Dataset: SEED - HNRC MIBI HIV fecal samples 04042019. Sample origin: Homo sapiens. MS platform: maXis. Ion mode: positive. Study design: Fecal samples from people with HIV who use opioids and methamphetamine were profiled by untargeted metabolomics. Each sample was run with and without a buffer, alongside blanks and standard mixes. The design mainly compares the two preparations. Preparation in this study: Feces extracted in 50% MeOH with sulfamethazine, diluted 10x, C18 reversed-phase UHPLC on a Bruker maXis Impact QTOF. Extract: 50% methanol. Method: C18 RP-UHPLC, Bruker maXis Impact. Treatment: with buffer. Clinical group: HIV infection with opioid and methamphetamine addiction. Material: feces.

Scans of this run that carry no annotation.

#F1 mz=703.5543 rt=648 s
327.232; 1
419.260; 3
449.295; 3
450.292; 1
639.500; 2
640.506; 1
701.517; 12
703.556; 100

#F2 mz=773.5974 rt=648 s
493.317; 2
701.516; 1
702.520; 2
703.523; 1
773.597; 100

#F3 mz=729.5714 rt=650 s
449.293; 3
450.297; 1
675.505; 1
685.439; 1
727.561; 1
729.570; 100

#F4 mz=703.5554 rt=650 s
165.092; 1
327.231; 1
355.075; 1
419.259; 8
420.260; 2
449.291; 4
450.293; 1
639.504; 1
699.987; 1
700.486; 2
700.982; 1
701.517; 39
703.555; 100

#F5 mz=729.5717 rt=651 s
449.294; 5
450.296; 1
675.501; 1
685.442; 13
686.447; 8
687.452; 2
729.571; 100

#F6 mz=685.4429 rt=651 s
405.270; 1
682.546; 1
683.109; 1
683.435; 1
683.527; 5
685.442; 100

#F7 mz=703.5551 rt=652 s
327.229; 5
355.067; 3
358.065; 3
419.259; 36
420.261; 8
449.287; 3
699.980; 3
700.491; 3
701.423; 5
701.517; 100
703.554; 82

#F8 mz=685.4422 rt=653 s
405.264; 1
683.530; 1
685.442; 100

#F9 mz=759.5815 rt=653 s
97.078; 1
98.073; 1
100.117; 1
101.073; 12
102.068; 1
419.261; 2
420.266; 1
495.255; 1
607.398; 1
679.539; 1
680.535; 1
701.518; 12
702.517; 5
703.519; 2
757.009; 1
757.479; 34
757.612; 1
759.581; 100

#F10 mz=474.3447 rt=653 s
208.045; 14
209.052; 6
210.049; 1
472.342; 1
474.345; 100

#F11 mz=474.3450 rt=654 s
208.045; 14
209.052; 7
210.053; 1
474.345; 100

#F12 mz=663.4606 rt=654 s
383.145; 5
384.152; 3
405.261; 3
439.208; 42
440.216; 9
495.271; 100
496.274; 29
497.274; 8
551.335; 71
552.337; 29
553.346; 4
607.396; 40
607.467; 3
608.397; 17
659.526; 5
660.532; 56
661.532; 16
663.459; 13

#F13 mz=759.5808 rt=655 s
98.072; 3
101.072; 20
419.259; 7
420.267; 1
679.537; 2
701.516; 32
702.519; 15
703.527; 5
757.165; 6
757.479; 100
757.582; 3
757.635; 2
757.844; 3
759.583; 61

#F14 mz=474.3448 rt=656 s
208.045; 14
209.052; 7
210.054; 1
474.345; 100

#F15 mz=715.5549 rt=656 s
676.511; 1
712.483; 1
712.993; 1
713.316; 1
713.451; 48
713.591; 1
715.555; 100

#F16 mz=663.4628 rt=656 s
277.219; 10
325.216; 10
383.140; 7
383.168; 8
439.211; 35
440.215; 13
495.272; 100
496.273; 27
551.332; 65
552.336; 35
553.348; 7
593.496; 6
607.396; 31
607.472; 12
608.401; 16
608.464; 6
660.529; 53
661.529; 21

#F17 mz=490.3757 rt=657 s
121.071; 4
142.060; 7
155.070; 5
171.063; 7
381.195; 8
490.377; 100

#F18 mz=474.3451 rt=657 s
208.045; 14
209.052; 7
210.053; 1
474.345; 100

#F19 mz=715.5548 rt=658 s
589.497; 1
712.494; 2
712.792; 1
712.976; 1
713.138; 1
713.453; 100
713.554; 2
715.557; 72

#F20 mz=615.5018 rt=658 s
361.241; 11
362.242; 2
503.378; 1
603.426; 1
612.440; 1
612.514; 1
612.559; 1
613.484; 2
615.502; 100

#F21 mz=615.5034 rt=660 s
361.240; 13
362.246; 4
613.478; 1
615.501; 100

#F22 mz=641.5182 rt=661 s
249.116; 1
361.240; 13
362.242; 2
529.387; 1
639.500; 2
641.518; 100

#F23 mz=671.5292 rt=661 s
416.314; 1
615.496; 1
669.424; 78
669.566; 2
671.529; 100

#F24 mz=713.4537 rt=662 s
460.288; 1
641.516; 1
642.520; 3
643.530; 1
709.999; 1
710.168; 1
710.488; 1
713.451; 100

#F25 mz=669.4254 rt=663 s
80.949; 1
311.296; 1
312.311; 1
323.275; 1
615.496; 2
666.530; 1
669.424; 100

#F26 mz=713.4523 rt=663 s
641.514; 1
642.524; 11
643.515; 3
709.969; 1
710.583; 1
713.452; 100

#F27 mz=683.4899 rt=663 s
90.975; 5
325.213; 6
615.500; 100
616.504; 67
617.517; 9
680.546; 12
680.659; 5
681.471; 9
681.548; 5
681.975; 8

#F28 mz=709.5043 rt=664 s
90.980; 3
233.193; 2
277.219; 2
325.208; 2
641.516; 100
642.521; 49
643.524; 9
644.515; 3
706.477; 2
706.848; 2
706.999; 3
707.181; 3
707.458; 2
707.500; 2
707.566; 2
709.509; 2

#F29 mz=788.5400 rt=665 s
451.236; 2
625.398; 3
641.518; 9
642.528; 3
713.450; 2
757.483; 2
785.518; 2
785.577; 2
785.634; 2
786.075; 2
786.185; 3
786.996; 2
788.542; 100

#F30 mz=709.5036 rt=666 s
133.088; 4
147.081; 2
277.218; 4
448.257; 18
449.264; 5
641.459; 4
641.519; 100
642.520; 48
643.526; 11
706.489; 3
706.548; 3
706.990; 4
707.172; 4
707.499; 4
707.571; 4
709.497; 3

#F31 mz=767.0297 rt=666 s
177.114; 2
233.191; 3
317.213; 2
488.323; 2
581.363; 2
625.399; 2
641.514; 12
642.522; 10
669.421; 2
670.419; 3
701.518; 2
713.452; 2
757.480; 3
758.472; 2
767.028; 100

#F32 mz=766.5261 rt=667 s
233.190; 3
255.206; 2
277.217; 2
537.339; 2
615.508; 2
641.517; 6
642.527; 5
670.435; 2
705.544; 2
715.470; 2
757.479; 2
763.512; 3
764.050; 3
764.449; 2
764.529; 2
764.941; 2
766.525; 100

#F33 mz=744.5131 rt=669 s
165.093; 1
233.196; 1
277.217; 2
407.207; 2
522.317; 2
581.377; 1
615.500; 4
616.502; 2
625.396; 2
669.421; 4
703.524; 1
713.449; 2
741.589; 1
742.018; 1
742.154; 3
742.529; 2
742.813; 2
744.513; 100

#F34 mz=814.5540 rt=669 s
177.110; 1
277.210; 1
451.242; 1
625.398; 2
626.407; 1
669.424; 1
703.532; 3
713.445; 2
714.460; 1
757.476; 3
758.480; 2
811.061; 3
812.065; 1
812.567; 1
814.556; 100

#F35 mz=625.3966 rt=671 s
125.993; 1
290.926; 1
331.961; 2
393.975; 2
413.979; 1
415.974; 1
455.986; 1
476.001; 2
476.997; 1
477.992; 3
478.998; 1
540.010; 9
541.019; 1
558.022; 3
622.034; 67
623.037; 16
623.429; 1
625.397; 100

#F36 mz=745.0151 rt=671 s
87.044; 3
449.285; 2
495.270; 2
615.499; 4
616.505; 5
626.396; 3
669.435; 2
701.522; 3
742.480; 3
742.516; 3
743.160; 3
743.511; 4
745.015; 100

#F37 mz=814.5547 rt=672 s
149.097; 2
233.193; 5
277.219; 4
278.224; 2
319.229; 3
537.359; 2
641.517; 3
703.538; 2
713.450; 3
757.478; 4
758.465; 4
801.506; 4
811.579; 2
812.581; 3
814.556; 100

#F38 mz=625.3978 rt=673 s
331.959; 1
351.967; 1
353.958; 1
354.941; 1
355.080; 1
393.970; 1
413.981; 1
415.976; 1
455.994; 2
475.997; 2
477.998; 3
540.013; 6
541.009; 2
558.018; 3
622.034; 48
623.036; 15
623.501; 1
625.396; 100

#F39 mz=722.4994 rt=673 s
80.950; 1
133.085; 1
147.084; 1
305.251; 1
451.237; 3
493.319; 1
551.342; 1
625.396; 3
641.518; 13
642.522; 5
669.422; 3
685.440; 4
713.454; 2
714.473; 2
719.494; 1
719.614; 1
720.979; 3
722.499; 100

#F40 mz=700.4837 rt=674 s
80.949; 2
233.194; 2
277.220; 3
355.071; 2
375.254; 2
427.252; 2
435.265; 4
581.362; 2
625.393; 4
641.515; 13
642.528; 4
670.414; 2
697.559; 3
698.129; 6
698.467; 4
698.794; 3
698.970; 2
700.487; 100

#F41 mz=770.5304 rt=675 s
233.193; 2
277.220; 2
407.204; 1
537.338; 2
581.365; 1
625.401; 2
641.521; 8
642.525; 3
669.435; 4
670.426; 2
702.605; 1
713.451; 3
714.454; 2
767.538; 2
768.045; 1
768.769; 1
769.026; 2
770.529; 100

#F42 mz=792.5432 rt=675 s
133.088; 2
233.194; 4
277.221; 5
495.263; 2
581.370; 3
625.389; 3
641.508; 3
669.440; 3
713.442; 6
714.440; 3
757.489; 3
789.034; 2
790.778; 2
792.543; 100

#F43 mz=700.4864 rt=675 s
80.949; 2
233.191; 2
375.248; 2
407.203; 1
435.283; 3
493.327; 2
581.369; 3
625.406; 2
626.411; 2
641.521; 6
642.517; 3
669.427; 2
697.585; 2
698.128; 3
698.461; 3
698.796; 3
698.973; 1
700.486; 100

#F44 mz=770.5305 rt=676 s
121.066; 2
233.196; 4
277.217; 3
493.313; 1
581.361; 1
625.392; 3
641.522; 4
642.520; 2
669.426; 4
670.427; 1
702.620; 2
704.527; 1
713.445; 4
714.454; 3
757.473; 2
767.031; 1
767.601; 1
770.529; 100

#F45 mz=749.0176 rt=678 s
226.953; 1
233.197; 2
277.220; 2
451.229; 1
495.259; 2
581.374; 4
625.399; 5
669.422; 6
670.424; 2
683.500; 6
684.500; 2
713.452; 2
745.518; 3
745.841; 2
746.040; 1
746.556; 2
747.006; 1
749.017; 100

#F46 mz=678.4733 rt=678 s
537.351; 3
538.348; 2
541.424; 2
581.363; 4
582.359; 2
625.403; 5
675.522; 2
676.903; 2
678.472; 100

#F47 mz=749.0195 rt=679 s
233.193; 2
277.216; 4
325.212; 2
451.235; 2
581.364; 3
625.392; 2
626.406; 2
669.423; 6
670.421; 2
683.506; 21
684.509; 9
713.440; 2
745.187; 2
745.514; 3
745.847; 2
746.517; 3
747.022; 2
749.018; 100

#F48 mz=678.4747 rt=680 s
277.213; 3
493.320; 3
625.386; 2
675.505; 2
675.562; 2
678.472; 100

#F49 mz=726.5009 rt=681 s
133.088; 1
233.192; 2
277.219; 2
449.290; 2
462.272; 12
463.273; 3
537.352; 2
581.371; 4
625.397; 2
626.401; 2
669.429; 5
670.434; 2
683.508; 2
685.440; 2
686.438; 2
723.588; 3
724.610; 1
726.501; 100

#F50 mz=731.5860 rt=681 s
449.286; 3
728.010; 13
728.511; 10
728.589; 2
729.001; 1
729.412; 3
729.504; 31
729.625; 1
730.007; 21
731.584; 100

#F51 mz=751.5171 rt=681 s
165.091; 3
277.219; 4
325.213; 3
403.261; 3
407.205; 2
669.421; 7
670.425; 4
683.502; 28
684.510; 13
685.507; 4
703.528; 4
704.526; 3
713.446; 4
748.444; 6
748.514; 100
749.015; 93
749.520; 41
751.519; 84

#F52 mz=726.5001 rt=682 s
233.190; 2
277.222; 2
444.265; 3
449.296; 2
462.272; 18
463.275; 8
464.272; 2
581.364; 2
625.393; 3
669.416; 3
670.428; 2
685.437; 3
686.445; 2
713.454; 3
722.999; 2
723.585; 3
724.601; 3
726.502; 100

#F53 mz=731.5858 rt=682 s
449.285; 2
669.434; 2
704.500; 2
727.491; 3
728.009; 12
728.509; 13
729.412; 6
729.507; 100
729.595; 3
730.008; 90
731.584; 84

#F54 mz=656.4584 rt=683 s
262.251; 3
581.368; 3
637.592; 4
653.466; 3
654.102; 6
654.428; 10
656.460; 100

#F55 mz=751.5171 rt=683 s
419.260; 5
420.262; 3
451.234; 3
537.348; 4
625.408; 3
669.422; 8
683.502; 30
684.508; 16
685.510; 5
703.528; 46
704.534; 26
705.541; 10
748.434; 3
748.515; 67
749.013; 66
749.519; 38
751.520; 100

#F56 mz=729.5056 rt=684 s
277.219; 3
327.227; 2
450.289; 3
537.345; 2
581.382; 2
625.395; 4
669.424; 4
685.435; 5
686.440; 4
726.503; 97
727.002; 100
727.397; 2
727.503; 44
729.507; 98

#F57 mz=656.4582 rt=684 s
581.382; 5
636.593; 7
654.391; 9
654.432; 15
656.457; 100

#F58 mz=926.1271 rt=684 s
233.197; 2
363.184; 2
757.483; 3
758.469; 1
801.493; 2
845.509; 1
889.581; 1
890.607; 3
891.123; 2
923.643; 2
926.130; 100

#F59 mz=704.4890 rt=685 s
89.063; 3
165.092; 2
233.193; 2
277.223; 2
375.254; 2
419.258; 4
420.263; 3
429.087; 2
493.319; 3
537.341; 5
581.375; 4
582.378; 2
625.397; 9
626.393; 2
669.429; 4
670.432; 3
701.479; 2
704.489; 100

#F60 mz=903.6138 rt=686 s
133.087; 1
233.192; 3
277.221; 2
407.208; 1
451.234; 1
669.420; 1
713.448; 1
714.462; 1
757.475; 2
802.492; 1
845.518; 1
846.527; 1
868.593; 1
869.102; 1
890.577; 1
901.128; 2
901.635; 3
903.614; 100

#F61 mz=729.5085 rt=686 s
669.427; 5
670.435; 4
684.501; 3
685.440; 8
686.449; 5
726.500; 91
727.003; 64
727.502; 40
727.596; 4
728.001; 12
729.507; 100

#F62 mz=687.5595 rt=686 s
403.260; 2
405.219; 1
405.266; 7
406.268; 2
559.531; 2
625.405; 1
683.981; 2
684.484; 2
684.580; 2
685.405; 3
685.448; 6
685.561; 1
687.557; 100

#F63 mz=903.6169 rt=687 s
233.191; 2
277.219; 2
363.179; 1
407.206; 2
451.231; 1
495.255; 1
757.475; 1
801.495; 1
845.514; 2
868.592; 1
869.090; 2
869.600; 1
870.094; 1
889.563; 1
890.563; 1
901.147; 4
901.637; 1
903.616; 100

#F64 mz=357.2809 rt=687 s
109.103; 64
149.133; 58
159.118; 38
161.137; 54
173.134; 38
175.149; 47
249.109; 35
355.281; 81
357.276; 100

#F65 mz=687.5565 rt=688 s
266.286; 2
405.265; 6
626.389; 2
683.970; 4
684.467; 5
684.515; 4
685.478; 20
685.980; 23
687.560; 100

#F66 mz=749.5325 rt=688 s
277.218; 2
325.212; 2
329.246; 2
419.258; 11
420.260; 7
669.426; 3
670.429; 2
683.504; 10
684.505; 3
703.530; 100
704.535; 54
705.531; 10
706.559; 3
745.844; 3
746.508; 2
746.760; 2
747.017; 2
747.266; 4

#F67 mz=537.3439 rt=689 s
199.098; 1
256.267; 1
266.290; 1
281.297; 4
282.281; 17
283.283; 4
287.145; 1
299.309; 3
300.309; 1
425.220; 1
535.466; 1
537.344; 100

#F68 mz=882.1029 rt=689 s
233.191; 1
277.219; 1
321.241; 1
407.204; 1
669.423; 1
713.451; 2
714.460; 1
757.479; 1
801.501; 3
802.505; 1
845.527; 1
846.583; 2
847.079; 1
847.576; 1
879.127; 2
879.638; 2
880.117; 1
882.104; 100

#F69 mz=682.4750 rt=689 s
405.266; 4
537.343; 5
581.372; 6
617.517; 11
618.528; 4
625.396; 7
626.406; 8
682.475; 100

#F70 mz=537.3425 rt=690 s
95.087; 1
127.038; 1
177.165; 1
256.266; 1
266.290; 1
281.301; 2
282.281; 12
283.286; 2
299.309; 2
336.802; 1
535.334; 1
537.342; 100

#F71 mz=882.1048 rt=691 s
133.087; 1
233.192; 1
277.217; 2
407.208; 2
451.236; 1
713.447; 2
757.485; 1
758.478; 1
801.502; 2
802.503; 1
845.523; 1
846.522; 1
846.585; 2
847.083; 3
847.588; 2
879.127; 1
880.117; 1
882.103; 100

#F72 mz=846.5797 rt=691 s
233.192; 4
277.220; 3
363.183; 1
407.216; 1
451.231; 1
617.517; 4
625.390; 1
669.427; 2
681.549; 4
682.555; 1
714.456; 1
757.471; 1
801.515; 1
802.504; 1
844.127; 1
846.580; 100

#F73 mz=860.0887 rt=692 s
233.190; 2
277.218; 2
407.205; 1
451.237; 1
495.259; 1
669.424; 1
713.459; 1
714.447; 1
757.477; 2
758.472; 1
801.501; 2
824.570; 2
825.066; 2
845.529; 2
857.109; 1
857.610; 1
858.110; 1
860.090; 100

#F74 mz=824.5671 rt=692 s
165.090; 1
233.189; 1
277.218; 3
363.176; 1
407.198; 1
451.233; 1
625.388; 1
669.433; 1
713.453; 2
714.449; 1
757.472; 3
758.476; 2
801.504; 1
802.517; 1
822.089; 1
822.581; 1
822.640; 2
824.567; 100
